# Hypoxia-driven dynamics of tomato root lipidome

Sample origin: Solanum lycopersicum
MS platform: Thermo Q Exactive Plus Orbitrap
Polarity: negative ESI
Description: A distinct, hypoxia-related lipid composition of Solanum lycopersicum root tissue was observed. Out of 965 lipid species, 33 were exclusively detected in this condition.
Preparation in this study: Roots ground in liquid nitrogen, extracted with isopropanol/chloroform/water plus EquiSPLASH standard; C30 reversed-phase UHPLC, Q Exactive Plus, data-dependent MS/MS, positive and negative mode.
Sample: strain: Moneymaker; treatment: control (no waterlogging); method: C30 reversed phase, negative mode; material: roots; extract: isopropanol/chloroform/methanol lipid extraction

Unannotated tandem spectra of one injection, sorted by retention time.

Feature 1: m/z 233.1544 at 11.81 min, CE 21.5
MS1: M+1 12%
233.1539 1.000
188.9410 0.023
148.0215 0.009
140.8157 0.010
83.0486 0.018

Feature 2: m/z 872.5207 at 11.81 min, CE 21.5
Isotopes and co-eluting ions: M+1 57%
158.9744 1.000
115.9194 0.394
100.9321 0.182

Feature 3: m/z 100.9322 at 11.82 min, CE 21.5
101.0227 0.008
100.9322 1.000
100.9246 0.298
99.9243 0.371

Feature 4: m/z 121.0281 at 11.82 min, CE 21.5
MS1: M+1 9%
121.0282 1.000
116.9677 0.026
94.0284 0.061
69.0516 0.025
66.9611 0.027
56.0198 0.025

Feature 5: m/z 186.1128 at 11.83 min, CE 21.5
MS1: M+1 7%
186.1128 1.000
158.8921 0.161
142.8967 0.074
142.0940 0.059
125.0957 0.553
77.0432 0.028

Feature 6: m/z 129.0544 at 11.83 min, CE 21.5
129.0544 0.680
116.9066 0.378
101.0230 0.549
89.9899 0.393
85.0283 1.000

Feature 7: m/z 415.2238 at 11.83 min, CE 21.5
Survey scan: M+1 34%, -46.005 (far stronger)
162.8312 0.186
154.2389 0.192
137.7026 0.181
124.4211 0.198
79.0199 0.169
70.1663 0.846
70.1619 1.000
58.8284 0.170

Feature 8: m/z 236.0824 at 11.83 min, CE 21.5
236.0826 0.258
178.0400 1.000
176.0243 0.809
174.0088 0.303
145.9304 0.139
107.9249 0.122
103.9189 0.285
91.9298 0.194
81.9401 0.097

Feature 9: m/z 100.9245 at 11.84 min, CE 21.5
101.0235 0.008
100.9322 1.000
100.9246 0.298
99.9243 0.331

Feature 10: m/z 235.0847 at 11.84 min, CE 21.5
146.9589 0.425
145.0158 0.845
128.9847 0.256
106.9265 0.217
90.9318 0.509
88.0002 0.184
70.9232 1.000
69.9754 0.175
53.0204 0.233

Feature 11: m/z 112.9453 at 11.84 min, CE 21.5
68.9942 1.000

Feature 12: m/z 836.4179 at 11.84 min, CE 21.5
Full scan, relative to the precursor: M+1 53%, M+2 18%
836.4158 1.000
818.4057 0.258
776.3774 0.347
636.1501 0.058
509.9431 0.062
368.8872 0.062
279.2342 0.080
214.1465 0.067
177.9246 0.059
141.9593 0.116

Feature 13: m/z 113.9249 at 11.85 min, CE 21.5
113.9249 1.000
97.9297 0.109
78.0529 0.018
69.9976 0.486
68.9942 0.547
62.0323 0.024
61.9133 0.020
59.0486 0.021
56.9282 0.018

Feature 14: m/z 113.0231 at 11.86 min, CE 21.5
68.9942 1.000

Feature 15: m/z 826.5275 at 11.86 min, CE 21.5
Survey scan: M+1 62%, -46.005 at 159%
112.9842 1.000
68.9942 0.126

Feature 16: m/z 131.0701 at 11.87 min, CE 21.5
131.0701 0.492
113.9248 1.000
113.0229 0.110
99.9242 0.329
87.0437 0.542
85.0644 0.288
73.9381 0.109

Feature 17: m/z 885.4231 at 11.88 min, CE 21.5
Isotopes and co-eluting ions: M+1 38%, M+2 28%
793.4089 0.866
579.2047 0.899
577.1862 1.000
553.2238 0.150
551.2050 0.157
535.2133 0.248
533.1945 0.390
531.1870 0.135
477.2821 0.144
270.9656 0.195
252.9559 0.134
222.2173 0.116
214.0480 0.211
196.0377 0.178
160.0627 0.102
125.9419 0.108

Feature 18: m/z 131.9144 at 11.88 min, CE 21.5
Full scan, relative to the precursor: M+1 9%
115.9194 1.000
100.9322 0.046
99.9243 0.064

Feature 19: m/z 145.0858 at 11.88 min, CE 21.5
145.0858 0.035
116.9274 0.038
116.9195 0.104
115.9194 1.000
101.9322 0.044
101.0593 0.053
100.9322 0.449
99.9245 0.048
83.0487 0.059

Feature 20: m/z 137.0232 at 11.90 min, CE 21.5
137.0236 1.000
108.0205 0.158
93.0332 0.895

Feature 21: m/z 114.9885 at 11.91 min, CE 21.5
99.9243 1.000
97.9298 0.106
68.9942 0.169

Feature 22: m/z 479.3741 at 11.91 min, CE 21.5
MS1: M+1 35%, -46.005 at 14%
479.3747 0.704
435.3835 0.611
165.0909 1.000
108.0199 0.375

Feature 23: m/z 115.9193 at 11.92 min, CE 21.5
115.9193 1.000
99.9243 0.122

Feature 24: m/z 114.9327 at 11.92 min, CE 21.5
114.9327 1.000
99.9243 0.729
97.9296 0.094
71.0484 0.026
70.8787 0.080
68.9942 0.138
59.0122 0.023

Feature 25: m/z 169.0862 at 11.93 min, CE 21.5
169.0862 0.388
143.1108 0.033
125.0959 1.000
125.0597 0.075
123.0809 0.053
109.9605 0.036
97.0645 0.051
71.0486 0.094
51.0468 0.034

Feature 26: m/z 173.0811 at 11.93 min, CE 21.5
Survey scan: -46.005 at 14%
173.0810 1.000
136.0792 0.036
132.0475 0.035
129.9346 0.038
129.0546 0.046
127.1117 0.059
116.9274 0.188
115.9193 0.123
111.0801 0.582
100.9323 0.094
99.9242 0.141
85.9447 0.045
59.0123 0.085

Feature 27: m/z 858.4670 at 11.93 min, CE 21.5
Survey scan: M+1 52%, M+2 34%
144.9588 0.137
144.9223 1.000
115.9194 0.805
112.9843 0.037
100.9323 0.322

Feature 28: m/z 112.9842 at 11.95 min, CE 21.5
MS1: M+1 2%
112.9842 0.093
68.9942 1.000

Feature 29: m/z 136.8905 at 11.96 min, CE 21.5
136.8905 1.000
93.0332 0.251
83.0376 0.030

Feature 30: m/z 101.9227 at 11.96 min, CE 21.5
101.9227 0.687
99.9243 1.000
87.1069 0.033

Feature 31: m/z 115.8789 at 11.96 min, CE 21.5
99.9243 1.000

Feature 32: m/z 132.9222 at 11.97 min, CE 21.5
132.9222 0.191
116.9196 0.035
115.9194 1.000
100.9322 0.072

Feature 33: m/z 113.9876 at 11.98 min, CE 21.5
113.9874 0.181
107.9592 0.038
103.0790 0.031
97.9298 0.316
71.0671 0.034
69.9976 0.797
68.9942 1.000
68.9898 0.950

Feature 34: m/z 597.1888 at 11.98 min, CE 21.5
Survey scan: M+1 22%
384.9135 0.041
158.9746 0.954
115.9193 0.388
112.9840 0.086
100.9322 0.196
68.9536 0.216
68.9493 1.000

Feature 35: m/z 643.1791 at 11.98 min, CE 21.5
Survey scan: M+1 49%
441.0549 0.058
363.1948 0.100
237.1898 0.055
227.2014 0.070
165.1068 0.054
158.9746 1.000
115.9194 0.465
106.1028 0.042
100.9321 0.212
71.0445 0.070
71.0404 0.173
61.9113 0.044

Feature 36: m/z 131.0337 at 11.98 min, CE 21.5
131.0336 0.160
116.8826 0.064
113.9249 1.000
100.9897 0.061
100.0149 0.056
99.9242 0.287
98.9375 0.093
94.9041 0.059
87.0436 0.418
85.0643 0.183
71.0435 0.166
71.0393 0.265

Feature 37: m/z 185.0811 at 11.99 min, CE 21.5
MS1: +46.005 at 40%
185.0815 0.778
156.8938 0.963
141.0909 1.000
140.8988 0.691
125.0955 0.253
96.9897 0.104
84.1083 0.124

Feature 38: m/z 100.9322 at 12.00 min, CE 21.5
100.9674 0.006
100.9322 1.000
100.9246 0.277
99.9243 0.307

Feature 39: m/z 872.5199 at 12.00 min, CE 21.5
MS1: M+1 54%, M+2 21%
158.9744 1.000
115.9194 0.431
100.9322 0.186

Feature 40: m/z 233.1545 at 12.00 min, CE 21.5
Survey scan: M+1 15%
233.1539 1.000
188.9418 0.014
163.0901 0.008
159.0652 0.012
128.1440 0.009
83.0486 0.011
75.9651 0.009

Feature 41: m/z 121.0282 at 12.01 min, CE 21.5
121.0282 1.000
94.0284 0.046
69.9973 0.026
54.9807 0.023

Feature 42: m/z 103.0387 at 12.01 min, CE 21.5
103.0387 0.346
100.9246 0.370
59.0487 0.205
57.0331 1.000

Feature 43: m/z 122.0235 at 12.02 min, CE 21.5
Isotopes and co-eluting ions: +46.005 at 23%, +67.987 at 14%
122.0233 1.000
97.1095 0.069
95.0125 0.103
94.0283 0.396
57.9763 0.070

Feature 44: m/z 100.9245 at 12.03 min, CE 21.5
100.9246 1.000
83.9294 0.018

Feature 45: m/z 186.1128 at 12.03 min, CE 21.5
186.1128 1.000
158.8919 0.130
142.8972 0.082
142.0951 0.049
125.0959 0.556
64.9878 0.032

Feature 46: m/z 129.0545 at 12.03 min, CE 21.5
129.0544 0.303
101.0229 0.405
99.9244 1.000
85.0280 0.802
50.0772 0.234

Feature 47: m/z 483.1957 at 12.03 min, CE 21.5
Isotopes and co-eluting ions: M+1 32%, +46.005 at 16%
372.9236 0.097
270.9989 0.076
158.9745 1.000
130.9578 0.074
115.9191 0.304
100.9320 0.159
50.9356 0.074

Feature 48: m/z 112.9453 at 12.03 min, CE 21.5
68.9942 1.000

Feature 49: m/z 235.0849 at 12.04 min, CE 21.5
228.1216 0.205
202.9382 0.335
173.0108 0.356
146.9586 0.711
145.0155 1.000
128.9839 0.245
106.9270 0.271
103.9186 0.323
90.9319 0.396

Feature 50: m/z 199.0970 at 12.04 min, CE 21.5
199.0968 1.000
180.1029 0.142
166.8899 0.338
166.8696 0.128
156.8937 0.476
155.1065 0.540
137.0952 0.186
110.9416 0.176
96.9247 0.285
63.0927 0.114
53.0034 0.131

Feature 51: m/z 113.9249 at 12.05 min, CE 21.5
113.9249 1.000
97.9299 0.128
69.9976 0.326
68.9943 0.389

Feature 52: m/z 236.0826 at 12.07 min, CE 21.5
236.0844 0.156
204.9398 0.155
203.9406 0.141
178.0401 1.000
176.0244 0.721
174.0090 0.231
107.9245 0.125
103.9188 0.204
91.9302 0.200
87.9240 0.133

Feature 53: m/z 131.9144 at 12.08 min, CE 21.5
115.9194 1.000
100.9319 0.047
99.9244 0.049

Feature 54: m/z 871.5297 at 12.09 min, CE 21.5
871.5335 0.388
550.1565 0.031
219.1615 0.045
159.8940 0.051
158.9745 0.918
157.9832 0.092
156.9799 1.000
115.9194 0.369
113.9249 0.424
100.9322 0.163
98.9376 0.204

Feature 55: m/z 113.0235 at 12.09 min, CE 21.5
68.9942 1.000

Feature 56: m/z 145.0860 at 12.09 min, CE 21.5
145.0858 0.036
116.9196 0.102
115.9193 1.000
101.9326 0.055
101.0594 0.047
100.9322 0.536
99.9244 0.038
83.0489 0.042

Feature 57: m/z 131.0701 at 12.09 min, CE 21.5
131.0699 0.352
113.9249 1.000
99.9244 0.347
87.0438 0.463
85.0643 0.195
76.0616 0.067

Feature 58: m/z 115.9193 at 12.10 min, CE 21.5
115.9194 1.000
99.9244 0.116
70.4256 0.025

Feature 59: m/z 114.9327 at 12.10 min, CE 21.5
114.9328 1.000
99.9243 0.787
97.9297 0.128
68.9943 0.150

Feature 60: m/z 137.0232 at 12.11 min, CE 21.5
137.0234 1.000
93.0443 0.130
93.0332 0.710

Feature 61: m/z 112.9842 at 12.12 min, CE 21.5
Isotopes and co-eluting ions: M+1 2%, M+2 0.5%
112.9842 0.103
68.9943 1.000

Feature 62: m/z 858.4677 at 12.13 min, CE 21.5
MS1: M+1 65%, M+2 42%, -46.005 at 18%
144.9588 0.119
144.9223 1.000
115.9193 0.796
100.9321 0.274

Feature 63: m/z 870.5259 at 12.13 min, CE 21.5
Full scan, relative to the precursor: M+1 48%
158.9743 0.042
156.9799 1.000
113.9249 0.404
98.9376 0.177
